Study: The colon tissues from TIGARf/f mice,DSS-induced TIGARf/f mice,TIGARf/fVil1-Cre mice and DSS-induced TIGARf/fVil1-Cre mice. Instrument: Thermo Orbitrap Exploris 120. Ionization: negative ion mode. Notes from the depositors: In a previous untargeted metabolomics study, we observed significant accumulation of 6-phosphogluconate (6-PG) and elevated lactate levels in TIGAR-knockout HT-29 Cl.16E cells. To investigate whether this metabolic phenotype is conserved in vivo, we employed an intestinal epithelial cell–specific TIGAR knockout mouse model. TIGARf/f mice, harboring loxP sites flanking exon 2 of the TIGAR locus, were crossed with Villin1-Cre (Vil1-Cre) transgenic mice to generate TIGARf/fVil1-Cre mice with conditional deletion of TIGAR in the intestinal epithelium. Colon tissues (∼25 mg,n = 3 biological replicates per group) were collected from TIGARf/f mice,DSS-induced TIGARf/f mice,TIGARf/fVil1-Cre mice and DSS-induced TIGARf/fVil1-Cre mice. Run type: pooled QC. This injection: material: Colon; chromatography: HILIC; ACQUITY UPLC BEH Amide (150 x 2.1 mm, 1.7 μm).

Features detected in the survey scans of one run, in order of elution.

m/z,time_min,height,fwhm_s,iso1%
343.033,1.33,1.7e5,1,-
471.334,1.33,1.7e5,3,-
735.495,1.33,1.4e5,2,49
275.143,1.33,1.0e6,1,-
196.025,1.33,9.3e5,1,-
444.315,1.33,8.8e5,1,26
377.230,1.33,5.9e5,2,27
273.186,1.33,3.1e5,1,-
404.205,1.33,2.2e5,2,-
278.107,1.33,1.5e5,1,-
168.836,1.33,1.4e5,9,-
167.108,1.33,1.4e5,1,-
96.279,1.34,5.8e5,1,-
199.007,1.34,4.5e5,1,-
241.145,1.34,4.0e5,2,-
709.481,1.34,3.5e5,2,44
495.278,1.34,2.9e5,1,-
179.035,1.34,2.7e5,6,-
410.314,1.34,8.7e5,14,20
418.299,1.34,7.9e5,2,23
183.139,1.34,5.4e5,2,-
321.130,1.34,3.7e5,1,-
216.880,1.34,3.4e5,10,-
438.268,1.34,3.0e5,1,-
242.101,1.34,2.8e5,1,-
315.113,1.34,2.7e5,1,-
403.132,1.34,2.5e5,1,-
255.101,1.34,2.3e5,1,-
218.876,1.34,2.2e5,12,-
222.111,1.34,2.0e5,1,-
432.252,1.34,1.9e5,2,-
333.085,1.34,1.9e5,1,-
416.284,1.35,4.9e5,1,-
950.472,1.35,3.5e5,3,76
255.197,1.35,3.0e5,2,-
765.507,1.35,1.7e5,5,-
229.062,1.35,1.7e5,4,-
711.494,1.35,1.6e5,1,-
787.537,1.35,1.4e5,1,-
367.246,1.35,1.4e5,1,-
